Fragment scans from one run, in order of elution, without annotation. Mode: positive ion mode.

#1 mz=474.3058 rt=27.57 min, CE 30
peak(50.9898, 362) peak(74.0962, 335) peak(88.1121, 1000) peak(104.9257, 309)

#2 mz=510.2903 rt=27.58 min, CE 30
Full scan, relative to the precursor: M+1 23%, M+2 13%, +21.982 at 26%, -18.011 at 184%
peak(67.2932, 732) peak(123.0800, 1000) peak(135.9442, 638) peak(266.0257, 649)

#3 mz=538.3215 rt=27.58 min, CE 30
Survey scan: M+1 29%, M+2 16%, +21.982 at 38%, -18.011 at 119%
peak(62.5418, 800) peak(65.3505, 828) peak(68.8045, 899) peak(146.2201, 894) peak(152.9897, 1000) peak(185.7225, 968) peak(236.6057, 914) peak(251.6836, 832)
peak(319.2907, 892)

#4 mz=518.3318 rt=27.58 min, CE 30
peak(87.2796, 802) peak(88.1116, 1000) peak(200.8472, 898) peak(234.3413, 989) peak(513.7945, 913)

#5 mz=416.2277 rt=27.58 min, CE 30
peak(80.0902, 328) peak(88.1120, 1000) peak(89.5486, 271) peak(134.2922, 281) peak(135.6370, 313) peak(209.4651, 250) peak(221.2247, 296)

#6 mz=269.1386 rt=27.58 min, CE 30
peak(104.9927, 808) peak(109.1010, 852) peak(121.1015, 846) peak(174.0693, 926) peak(269.1369, 1000)

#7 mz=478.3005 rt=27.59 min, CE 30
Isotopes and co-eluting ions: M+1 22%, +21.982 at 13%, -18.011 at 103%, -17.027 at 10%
peak(55.3558, 808) peak(78.3872, 922) peak(80.9947, 811) peak(88.1118, 1000) peak(186.4675, 865)

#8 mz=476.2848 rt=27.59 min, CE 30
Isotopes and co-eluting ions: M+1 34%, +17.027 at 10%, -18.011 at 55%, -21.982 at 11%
peak(59.0603, 1000) peak(73.2386, 529) peak(74.0965, 757) peak(83.8006, 554)

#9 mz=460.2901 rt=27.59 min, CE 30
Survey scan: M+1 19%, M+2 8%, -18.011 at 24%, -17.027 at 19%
peak(59.0604, 636) peak(88.1121, 1000) peak(102.1279, 601) peak(119.0853, 758) peak(133.1014, 450) peak(143.0701, 434) peak(258.0524, 424) peak(375.1846, 521)

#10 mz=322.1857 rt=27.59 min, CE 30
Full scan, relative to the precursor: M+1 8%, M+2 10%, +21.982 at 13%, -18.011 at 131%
peak(61.9985, 917) peak(71.3071, 736) peak(99.0439, 1000)

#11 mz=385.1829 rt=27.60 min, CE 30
peak(96.1033, 835) peak(109.0645, 1000) peak(123.0417, 922) peak(169.0853, 796) peak(190.8839, 767) peak(316.8006, 984)

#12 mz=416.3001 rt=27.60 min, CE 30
peak(71.0319, 298) peak(88.1118, 1000) peak(117.0660, 301) peak(123.0798, 260) peak(314.7722, 330)

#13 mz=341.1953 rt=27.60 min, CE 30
peak(51.6678, 1000)

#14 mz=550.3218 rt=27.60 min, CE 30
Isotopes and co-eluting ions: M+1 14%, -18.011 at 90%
peak(61.0160, 944) peak(65.9561, 894) peak(73.9601, 992) peak(74.0965, 974) peak(153.1852, 904) peak(175.8051, 859) peak(208.8600, 879) peak(252.8635, 977)
peak(256.7784, 904) peak(262.7518, 872) peak(268.7160, 866) peak(278.1846, 865) peak(283.1335, 902) peak(294.1263, 881) peak(309.0128, 856) peak(354.9564, 972)
peak(456.9407, 906) peak(459.8067, 1000)

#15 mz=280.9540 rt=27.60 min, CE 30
peak(63.0284, 147) peak(100.6555, 167) peak(104.9919, 1000) peak(139.6521, 161) peak(161.7889, 174)

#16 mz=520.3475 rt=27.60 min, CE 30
peak(75.9772, 423) peak(86.0688, 413) peak(88.1118, 1000) peak(97.0649, 584) peak(98.8976, 475) peak(127.0766, 485)

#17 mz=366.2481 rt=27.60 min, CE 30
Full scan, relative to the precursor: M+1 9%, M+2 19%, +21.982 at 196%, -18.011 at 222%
peak(52.4639, 878) peak(52.4721, 765) peak(55.0927, 821) peak(79.3511, 905) peak(79.7510, 892) peak(84.1721, 771) peak(108.7796, 1000) peak(193.7424, 854)
peak(194.8021, 828) peak(207.9252, 896)

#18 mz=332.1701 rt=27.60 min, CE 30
peak(68.6717, 685) peak(86.9757, 549) peak(88.1119, 693) peak(169.0871, 1000)

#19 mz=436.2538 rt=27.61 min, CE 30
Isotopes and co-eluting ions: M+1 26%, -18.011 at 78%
peak(74.0966, 928) peak(97.0646, 1000) peak(134.9224, 739) peak(238.7934, 977)

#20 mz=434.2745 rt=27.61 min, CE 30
peak(59.0604, 386) peak(74.0967, 407) peak(88.1120, 1000) peak(97.0643, 481) peak(99.0438, 583) peak(135.9684, 365) peak(166.1510, 374)

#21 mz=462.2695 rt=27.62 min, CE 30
peak(88.1119, 991) peak(97.0647, 907) peak(99.0438, 817) peak(102.1276, 1000) peak(125.8619, 458)

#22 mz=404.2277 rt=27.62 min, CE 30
peak(74.0962, 380) peak(88.1122, 1000) peak(99.0437, 315) peak(115.0754, 349) peak(123.0806, 389)

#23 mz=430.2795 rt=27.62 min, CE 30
peak(88.1120, 1000) peak(102.1721, 515) peak(169.0856, 560) peak(181.9867, 521) peak(225.5604, 568)

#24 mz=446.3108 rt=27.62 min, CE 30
peak(61.9105, 265) peak(88.1119, 1000) peak(102.1270, 284) peak(435.8858, 276)

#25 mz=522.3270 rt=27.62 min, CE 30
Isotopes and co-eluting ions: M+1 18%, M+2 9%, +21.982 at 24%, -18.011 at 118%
peak(88.1115, 863) peak(96.9444, 589) peak(97.0650, 917) peak(99.0436, 1000) peak(123.0802, 802) peak(234.8046, 617) peak(380.1866, 635) peak(392.8460, 635)
peak(466.8998, 631)

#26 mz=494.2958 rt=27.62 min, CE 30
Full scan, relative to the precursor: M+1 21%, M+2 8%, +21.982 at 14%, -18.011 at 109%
peak(152.5912, 836) peak(161.4950, 974) peak(187.3802, 1000) peak(340.4197, 933)

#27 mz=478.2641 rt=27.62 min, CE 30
peak(59.0602, 893) peak(97.0642, 807) peak(99.0434, 1000) peak(113.0596, 724) peak(115.0757, 793) peak(123.0800, 741) peak(272.8744, 619)

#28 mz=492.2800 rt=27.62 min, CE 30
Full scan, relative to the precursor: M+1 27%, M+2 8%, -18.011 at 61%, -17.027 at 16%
peak(59.0604, 753) peak(99.0440, 1000) peak(115.8709, 560) peak(150.2966, 482)

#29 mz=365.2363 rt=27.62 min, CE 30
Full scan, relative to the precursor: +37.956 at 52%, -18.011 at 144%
peak(71.1431, 587) peak(95.8183, 708) peak(104.9920, 1000) peak(200.8547, 668) peak(246.6687, 659)

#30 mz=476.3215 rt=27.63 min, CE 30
peak(55.3459, 790) peak(59.0603, 979) peak(144.8914, 1000) peak(285.3881, 750) peak(433.4235, 784)

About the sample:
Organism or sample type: Caenorhabditis elegans
MS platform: Thermo Orbitrap ID-X Tribrid
Method: positive mode lipidomics, C18
Material: whole worms (day 1 adults)
Genotype: wild type
Time: day 1 adult
Medium: NGM plates with OP50, 51 mM NaCl
This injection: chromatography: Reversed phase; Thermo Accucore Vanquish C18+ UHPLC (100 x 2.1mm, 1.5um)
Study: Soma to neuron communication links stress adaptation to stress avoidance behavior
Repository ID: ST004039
